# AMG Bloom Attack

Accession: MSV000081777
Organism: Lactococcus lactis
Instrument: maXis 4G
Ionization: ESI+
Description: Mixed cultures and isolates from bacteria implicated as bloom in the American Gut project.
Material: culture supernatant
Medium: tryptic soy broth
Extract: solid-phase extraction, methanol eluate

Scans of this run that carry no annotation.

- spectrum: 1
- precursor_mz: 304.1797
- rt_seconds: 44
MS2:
91.0552 <50>
98.0607 <99>
120.0814 <104>
130.0658 <25>
172.1130 <43>
175.0877 <42>
200.1091 <67>
217.1356 <166>
218.1383 <21>
244.1451 <21>
245.1309 <473>
246.1329 <38>
287.1541 <66>
304.1798 <999>

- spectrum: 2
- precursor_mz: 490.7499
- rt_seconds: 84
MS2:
84.0806 <47>
110.0723 <122>
116.0717 <151>
129.1030 <82>
244.1300 <41>
245.1327 <31>
261.1270 <36>
341.1833 <33>
360.6911 <999>
361.1924 <392>
361.6928 <102>

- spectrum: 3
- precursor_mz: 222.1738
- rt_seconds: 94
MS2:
121.0755 <73>
122.0845 <120>
133.0784 <39>
139.0869 <44>
163.1239 <999>
164.1281 <75>
205.1467 <54>
222.1738 <601>

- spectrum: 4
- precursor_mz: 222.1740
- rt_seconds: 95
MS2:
121.0765 <119>
122.0838 <116>
133.0795 <51>
139.0879 <52>
163.1245 <999>
164.1260 <48>
205.1474 <66>
222.1747 <626>

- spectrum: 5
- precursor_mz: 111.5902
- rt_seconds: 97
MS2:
81.0476 <485>
82.0686 <300>
100.0914 <314>
100.1118 <442>
103.0767 <999>

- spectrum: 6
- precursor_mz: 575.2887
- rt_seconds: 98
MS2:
84.0795 <130>
120.0814 <231>
129.1043 <171>
212.1413 <169>
217.1363 <324>
245.1313 <410>
276.1414 <356>
280.1016 <149>
302.1525 <459>
318.1695 <626>
318.6690 <189>
331.1647 <395>
428.2226 <364>
575.2878 <999>

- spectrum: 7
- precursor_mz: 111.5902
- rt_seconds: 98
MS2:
91.0723 <970>
96.0096 <828>
103.0774 <999>
109.0739 <657>

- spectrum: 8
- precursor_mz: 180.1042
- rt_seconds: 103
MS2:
121.0661 <999>
122.0612 <103>
135.0906 <110>
136.0525 <136>
138.0865 <235>
140.0637 <112>
145.0450 <84>
145.0609 <138>
147.0487 <82>
153.1135 <142>
154.0607 <181>
177.0577 <131>
178.0582 <99>
180.1030 <196>

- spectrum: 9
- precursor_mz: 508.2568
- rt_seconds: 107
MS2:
86.0969 <119>
93.0445 <47>
110.0721 <605>
111.0752 <39>
136.0762 <52>
209.1081 <42>
215.1420 <96>
227.1154 <187>
228.1202 <35>
391.2169 <96>
392.2181 <30>
419.2074 <113>
420.2095 <37>
508.2564 <999>

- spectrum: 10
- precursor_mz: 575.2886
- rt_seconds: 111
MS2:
120.0815 <587>
198.1209 <121>
213.1269 <168>
216.1010 <155>
216.1262 <133>
217.0824 <97>
217.1352 <364>
226.1215 <250>
234.1134 <124>
245.1330 <406>
331.1627 <462>
428.2150 <603>
429.2232 <100>
575.2888 <999>

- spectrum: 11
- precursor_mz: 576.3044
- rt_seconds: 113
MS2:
110.0717 <331>
120.0816 <208>
155.0931 <178>
213.1253 <174>
217.1232 <330>
235.1190 <193>
245.1306 <420>
266.1284 <239>
314.1743 <999>
315.1750 <241>
331.1642 <338>
419.7250 <260>
428.2183 <321>
576.3010 <552>

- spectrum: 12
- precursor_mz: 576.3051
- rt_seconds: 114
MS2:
110.0720 <339>
155.0938 <223>
217.1224 <362>
235.1202 <232>
245.1325 <199>
266.1274 <235>
314.1750 <999>
315.1752 <151>
331.1640 <194>
363.1823 <165>
419.7232 <302>
420.2240 <219>
428.2174 <195>
576.3050 <444>

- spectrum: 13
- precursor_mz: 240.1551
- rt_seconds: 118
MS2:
86.0964 <999>
93.0438 <179>
110.0725 <954>
120.0829 <84>
138.0658 <98>
145.0978 <100>
166.0638 <301>
170.1152 <93>
223.1528 <124>
225.1239 <93>
228.1894 <96>
229.1548 <88>
234.1279 <146>
235.1245 <249>

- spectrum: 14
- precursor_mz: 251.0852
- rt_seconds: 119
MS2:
86.0960 <177>
88.0544 <149>
110.0683 <257>
112.0716 <140>
114.1007 <163>
120.0794 <191>
136.1031 <149>
138.0760 <149>
155.0837 <322>
156.0806 <187>
179.0872 <177>
209.1170 <149>
223.1597 <149>
251.0854 <999>

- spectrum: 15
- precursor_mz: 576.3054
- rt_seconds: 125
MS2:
110.0719 <180>
120.0486 <132>
155.0938 <131>
217.1218 <231>
229.1572 <228>
235.1212 <120>
266.1278 <194>
314.1746 <999>
315.1757 <146>
350.1419 <168>
363.1809 <112>
376.1943 <157>
419.7236 <242>
576.3048 <371>

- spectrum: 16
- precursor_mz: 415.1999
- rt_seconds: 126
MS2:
76.0381 <47>
91.0557 <82>
110.0718 <96>
119.0506 <79>
136.0769 <999>
137.0794 <83>
209.1007 <47>
213.1263 <44>
227.1147 <193>
239.1059 <107>
244.1413 <119>
363.6862 <41>
379.2121 <73>
407.2097 <110>

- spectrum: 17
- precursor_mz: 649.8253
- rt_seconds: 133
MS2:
110.0721 <123>
193.1100 <98>
217.1203 <394>
221.1055 <262>
235.1205 <186>
285.1042 <217>
314.1748 <999>
315.1772 <191>
363.1810 <140>
413.1639 <153>
493.2425 <284>
493.7428 <124>
541.7681 <141>
649.8243 <658>

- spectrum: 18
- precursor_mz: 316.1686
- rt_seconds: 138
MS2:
86.0968 <62>
104.0537 <160>
112.0879 <116>
129.1042 <52>
183.1262 <106>
188.0960 <173>
200.1526 <128>
201.1252 <121>
213.0876 <80>
227.1142 <66>
229.1569 <336>
255.1115 <69>
272.1384 <999>
273.1418 <94>

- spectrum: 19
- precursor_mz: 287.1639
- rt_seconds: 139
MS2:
112.0877 <167>
116.0714 <999>
120.0816 <154>
127.0871 <92>
142.0986 <346>
155.0816 <67>
156.0950 <41>
157.1101 <45>
169.1093 <135>
186.1371 <183>
197.1069 <61>
214.1320 <739>
215.1338 <36>
217.1369 <40>

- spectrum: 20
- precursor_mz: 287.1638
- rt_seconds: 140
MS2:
110.0707 <64>
112.0867 <150>
116.0715 <999>
117.0737 <52>
120.0816 <150>
127.0887 <117>
140.0825 <43>
142.0988 <295>
155.0819 <89>
169.1083 <140>
186.1364 <203>
197.1079 <72>
214.1315 <567>
215.1382 <56>

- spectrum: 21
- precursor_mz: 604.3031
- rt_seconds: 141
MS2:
116.0714 <149>
136.0768 <476>
169.1352 <412>
197.1305 <215>
227.1048 <253>
233.1308 <221>
245.1157 <63>
261.1261 <250>
326.1744 <132>
360.1957 <170>
441.2388 <122>
489.2395 <485>
490.2420 <120>
604.3034 <999>

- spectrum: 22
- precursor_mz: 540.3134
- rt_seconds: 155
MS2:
86.0968 <206>
141.1028 <70>
155.1194 <122>
183.1152 <83>
183.1513 <139>
200.1416 <733>
211.1462 <78>
215.1416 <999>
216.1445 <104>
228.1372 <184>
308.2007 <98>
316.1892 <77>
409.2471 <64>
417.7437 <92>

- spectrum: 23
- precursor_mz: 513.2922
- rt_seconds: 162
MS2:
84.0447 <66>
120.0816 <136>
126.0560 <43>
171.1512 <285>
195.1148 <58>
199.1464 <131>
217.1357 <122>
227.1050 <50>
245.1163 <999>
246.1195 <124>
292.1693 <49>
342.1850 <111>
455.2704 <132>
472.2966 <56>

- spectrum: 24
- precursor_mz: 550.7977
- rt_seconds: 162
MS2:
127.0882 <59>
133.0618 <56>
136.0767 <317>
155.0829 <193>
183.1506 <97>
213.0892 <101>
217.1352 <143>
230.1161 <999>
231.1191 <119>
235.1472 <168>
245.1318 <98>
263.1412 <82>
337.2281 <157>
365.2220 <195>

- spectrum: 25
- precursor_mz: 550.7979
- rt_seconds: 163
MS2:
120.0818 <59>
133.0616 <45>
136.0770 <311>
155.0830 <188>
183.1510 <97>
213.0890 <103>
217.1362 <151>
230.1162 <999>
231.1179 <100>
235.1472 <176>
245.1313 <96>
263.1424 <96>
337.2262 <131>
365.2219 <212>

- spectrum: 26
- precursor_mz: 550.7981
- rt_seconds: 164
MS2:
120.0824 <52>
136.0769 <282>
155.0829 <180>
183.1506 <87>
213.0889 <98>
217.1360 <139>
230.1161 <999>
231.1176 <94>
235.1467 <164>
245.1313 <67>
252.1367 <47>
263.1412 <84>
337.2263 <123>
365.2227 <183>

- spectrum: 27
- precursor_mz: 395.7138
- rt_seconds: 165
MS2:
86.0973 <307>
116.0724 <237>
120.0813 <516>
130.0668 <185>
136.0770 <999>
145.0779 <466>
155.0835 <183>
217.1352 <564>
229.0992 <235>
229.1561 <581>
233.1314 <286>
239.1333 <178>
245.1324 <240>
261.1242 <425>

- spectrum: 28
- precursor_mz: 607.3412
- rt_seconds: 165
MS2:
86.0971 <84>
136.0763 <193>
155.0836 <144>
183.1515 <130>
185.1664 <99>
213.0897 <80>
213.1624 <118>
217.1349 <112>
230.1157 <999>
231.1186 <101>
245.1270 <58>
337.2275 <78>
365.2211 <106>
594.3319 <68>

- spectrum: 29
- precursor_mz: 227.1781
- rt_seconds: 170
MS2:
86.0969 <960>
87.0999 <46>
98.0983 <63>
115.0948 <32>
154.1271 <36>
154.1613 <170>
166.1254 <32>
182.1539 <278>
183.0939 <93>
199.1018 <36>
199.1807 <240>
211.1072 <38>
227.1790 <999>

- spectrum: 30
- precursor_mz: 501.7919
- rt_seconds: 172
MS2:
86.0970 <577>
120.0819 <135>
127.0873 <169>
136.0766 <522>
155.0822 <204>
185.1662 <485>
213.1634 <383>
217.1370 <272>
229.1571 <999>
245.1297 <211>
286.1799 <201>
383.2326 <579>
384.2385 <172>
399.2096 <193>

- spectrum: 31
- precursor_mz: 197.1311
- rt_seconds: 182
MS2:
98.0621 <154>
111.0472 <43>
121.0860 <45>
122.0934 <43>
127.0772 <66>
138.1315 <37>
141.1277 <45>
153.0639 <47>
154.0745 <158>
169.1342 <173>
170.1395 <39>
178.1248 <43>
180.1423 <47>
197.1294 <999>

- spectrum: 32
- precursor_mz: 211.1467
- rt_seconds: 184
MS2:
80.0493 <31>
86.0988 <65>
98.0640 <91>
110.0823 <27>
137.1096 <48>
138.1281 <97>
154.0751 <139>
155.1561 <50>
183.1536 <98>
192.1657 <42>
194.0798 <26>
194.9131 <29>
195.1402 <47>
211.1464 <999>

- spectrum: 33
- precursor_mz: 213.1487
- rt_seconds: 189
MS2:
84.9648 <23>
95.0479 <27>
95.0854 <29>
110.0508 <23>
122.1076 <23>
127.0881 <17>
138.1219 <16>
154.0702 <67>
184.1582 <24>
185.0253 <20>
195.1418 <28>
211.1469 <17>
213.1483 <999>

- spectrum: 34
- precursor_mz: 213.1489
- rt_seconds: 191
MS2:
97.0797 <48>
98.0682 <78>
99.0625 <102>
114.0933 <46>
125.9893 <67>
139.0611 <54>
154.0474 <46>
154.0690 <57>
155.0347 <59>
155.0833 <52>
166.0844 <48>
184.1692 <70>
211.1497 <65>
213.1487 <999>

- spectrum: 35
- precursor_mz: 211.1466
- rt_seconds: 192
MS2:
86.0954 <90>
98.0580 <149>
114.0899 <56>
139.0355 <20>
140.1394 <21>
153.1045 <25>
155.1565 <69>
175.1134 <29>
182.1049 <29>
183.1553 <89>
184.1591 <28>
193.0515 <20>
207.0485 <28>
211.1469 <999>

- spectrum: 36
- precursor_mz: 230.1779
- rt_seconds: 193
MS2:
86.0973 <916>
87.1012 <34>
99.0798 <122>
132.1034 <999>
133.1063 <37>
181.1014 <74>
184.1376 <41>
184.1718 <34>
186.9989 <37>

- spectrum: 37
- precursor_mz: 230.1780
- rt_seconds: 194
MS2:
86.0964 <552>
87.0987 <37>
99.0808 <164>
132.1045 <999>
133.1075 <34>
184.1731 <89>
212.1704 <32>
230.1809 <32>

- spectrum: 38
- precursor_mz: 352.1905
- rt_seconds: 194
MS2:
84.0438 <64>
123.0552 <116>
179.1200 <645>
180.1208 <66>
207.1113 <59>
235.1098 <999>
236.1135 <124>
278.1834 <35>
352.1897 <480>

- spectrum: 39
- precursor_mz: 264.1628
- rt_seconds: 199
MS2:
99.0835 <76>
107.0517 <94>
120.0808 <999>
131.0682 <68>
153.1044 <141>
166.0897 <622>
167.0779 <68>
171.1140 <73>
194.0880 <65>
199.0939 <86>
202.0693 <76>
202.0857 <68>
220.1086 <97>
235.0747 <81>

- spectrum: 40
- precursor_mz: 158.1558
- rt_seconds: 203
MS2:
102.0936 <121>
106.9889 <97>
108.0633 <91>
111.1191 <70>
115.9697 <51>
121.1053 <103>
128.9471 <61>
146.0835 <100>
158.1563 <999>

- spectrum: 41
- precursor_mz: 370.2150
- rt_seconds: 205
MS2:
160.0520 <120>
178.0634 <650>
179.0672 <58>
183.1497 <77>
188.0441 <114>
206.0575 <463>
211.1474 <94>
229.1559 <603>
230.1633 <80>
242.1418 <53>
273.1382 <999>
274.1412 <153>
301.1335 <645>
302.1274 <122>

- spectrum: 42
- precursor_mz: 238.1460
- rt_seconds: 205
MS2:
85.0548 <50>
91.0526 <48>
109.0674 <95>
117.0752 <60>
120.0806 <83>
136.1116 <267>
137.0914 <58>
148.0751 <125>
167.0103 <48>
178.1264 <585>
203.8934 <57>
214.9462 <58>
217.1413 <50>
238.1462 <999>

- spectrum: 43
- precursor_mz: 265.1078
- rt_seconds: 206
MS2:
86.0576 <78>
86.0985 <73>
104.0615 <124>
128.9969 <51>
134.0408 <59>
166.0880 <54>
170.0474 <51>
196.1354 <73>
207.0624 <76>
210.1175 <140>
223.9805 <54>
225.0311 <65>
260.0912 <84>
265.1052 <999>

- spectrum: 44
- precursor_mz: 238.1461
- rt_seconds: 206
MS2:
109.0657 <75>
121.0903 <116>
135.0535 <75>
136.1142 <139>
137.0944 <81>
148.0773 <107>
149.0823 <72>
166.0835 <84>
177.0893 <93>
178.1246 <999>
179.1298 <148>
197.1334 <70>
209.0964 <81>
238.1469 <721>

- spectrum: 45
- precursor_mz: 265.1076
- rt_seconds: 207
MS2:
105.0709 <118>
120.0829 <218>
144.0472 <107>
166.0930 <133>
180.1212 <96>
192.1055 <166>
193.1751 <96>
219.1451 <96>
222.0557 <126>
236.8043 <115>
241.1192 <141>
244.0838 <111>
247.1694 <141>
265.1074 <999>

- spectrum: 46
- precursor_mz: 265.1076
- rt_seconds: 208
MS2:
81.0334 <67>
165.0275 <94>
193.0891 <134>
204.0591 <85>
204.1163 <73>
207.0551 <73>
207.1319 <67>
208.1134 <70>
211.0380 <79>
222.1051 <119>
233.1125 <97>
248.0564 <79>
249.0461 <64>
265.1053 <999>

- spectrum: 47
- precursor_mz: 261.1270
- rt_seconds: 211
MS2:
86.0932 <88>
107.0532 <92>
113.0749 <138>
120.0802 <141>
121.0645 <106>
122.0662 <131>
125.0378 <95>
136.0762 <297>
154.0716 <187>
190.0698 <106>
190.9516 <95>
238.0346 <99>
254.9516 <92>
261.1260 <999>

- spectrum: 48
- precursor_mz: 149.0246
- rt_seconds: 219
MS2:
93.0350 <33>
98.9758 <40>
121.0287 <238>
132.0464 <53>
149.0248 <999>

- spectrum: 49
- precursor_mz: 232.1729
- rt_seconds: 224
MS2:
84.9634 <93>
91.0552 <82>
94.0781 <107>
98.0573 <93>
119.0791 <96>
120.0883 <82>
126.0877 <89>
147.1208 <107>
190.9879 <75>
192.0514 <100>
196.1096 <107>
209.0578 <114>
215.1615 <93>
232.1702 <999>

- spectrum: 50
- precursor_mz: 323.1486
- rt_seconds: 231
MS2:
84.0471 <116>
86.0995 <147>
116.0686 <80>
144.0800 <64>
149.0242 <97>
158.0085 <69>
160.0860 <64>
162.1312 <144>
185.0431 <83>
195.0076 <80>
197.1259 <64>
227.1062 <80>
317.0990 <174>
323.1505 <999>

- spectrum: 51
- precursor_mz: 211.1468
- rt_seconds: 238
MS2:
86.0963 <237>
87.0964 <24>
98.0598 <79>
138.1252 <36>
147.1046 <30>
150.1330 <22>
152.0632 <26>
153.0716 <26>
154.0751 <118>
155.1703 <29>
162.1144 <36>
165.0538 <20>
183.1491 <46>
211.1456 <999>

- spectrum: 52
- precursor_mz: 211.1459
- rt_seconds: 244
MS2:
86.0991 <128>
87.1038 <28>
98.0602 <99>
114.0934 <71>
128.0626 <41>
131.0600 <29>
138.0472 <30>
138.1358 <57>
154.0736 <77>
168.0682 <28>
183.1259 <38>
183.1529 <47>
195.0972 <34>
211.1471 <999>

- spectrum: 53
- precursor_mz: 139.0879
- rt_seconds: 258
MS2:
80.0460 <111>
86.0961 <88>
102.9483 <88>
109.0746 <95>
121.0767 <309>
122.0804 <92>
139.0879 <999>

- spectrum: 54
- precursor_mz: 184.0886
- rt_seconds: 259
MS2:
86.0942 <603>
105.0371 <571>
108.9500 <523>
114.9586 <713>
123.0927 <507>
124.0922 <444>
125.0606 <444>
141.0650 <491>
141.9663 <571>
155.1153 <999>
159.9712 <840>
161.0727 <476>
167.1351 <491>
184.0887 <491>

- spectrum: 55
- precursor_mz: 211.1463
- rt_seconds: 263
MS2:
86.0818 <34>
86.0991 <180>
98.0619 <118>
121.0479 <22>
126.0842 <22>
127.0899 <19>
138.1315 <56>
154.0770 <20>
155.0788 <22>
171.0782 <20>
183.1525 <77>
187.0761 <50>
190.9650 <26>
211.1466 <999>

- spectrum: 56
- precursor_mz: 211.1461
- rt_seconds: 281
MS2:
86.0975 <261>
98.0591 <96>
99.0666 <30>
110.0655 <28>
110.0781 <29>
114.0887 <32>
138.1294 <79>
154.0724 <33>
155.0887 <31>
166.1264 <47>
179.9922 <32>
183.1375 <67>
197.1343 <28>
211.1463 <999>

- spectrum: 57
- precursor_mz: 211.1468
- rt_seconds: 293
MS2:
86.0985 <156>
98.0606 <114>
122.0747 <28>
125.0325 <39>
131.0073 <34>
138.1300 <40>
139.9595 <37>
155.1664 <42>
166.1192 <31>
167.1506 <27>
177.0529 <30>
183.1489 <95>
189.0834 <33>
211.1473 <999>

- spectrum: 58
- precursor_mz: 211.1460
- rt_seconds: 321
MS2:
86.0979 <264>
87.1083 <46>
98.0621 <48>
99.0816 <50>
114.0881 <58>
123.0888 <43>
138.1274 <58>
139.1329 <38>
154.0772 <76>
183.1527 <175>
185.1622 <41>
191.0163 <38>
194.1104 <54>
211.1468 <999>

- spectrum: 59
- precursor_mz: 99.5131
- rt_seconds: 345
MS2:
88.0038 <219>
97.0100 <999>
99.5134 <245>

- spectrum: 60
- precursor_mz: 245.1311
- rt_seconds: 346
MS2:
98.0616 <109>
105.0287 <97>
120.0825 <198>
125.0955 <109>
133.0781 <171>
135.0684 <136>
148.9441 <187>
152.0141 <124>
154.0741 <183>
202.1325 <97>
212.1433 <117>
221.1560 <218>
228.8989 <148>
245.1313 <999>
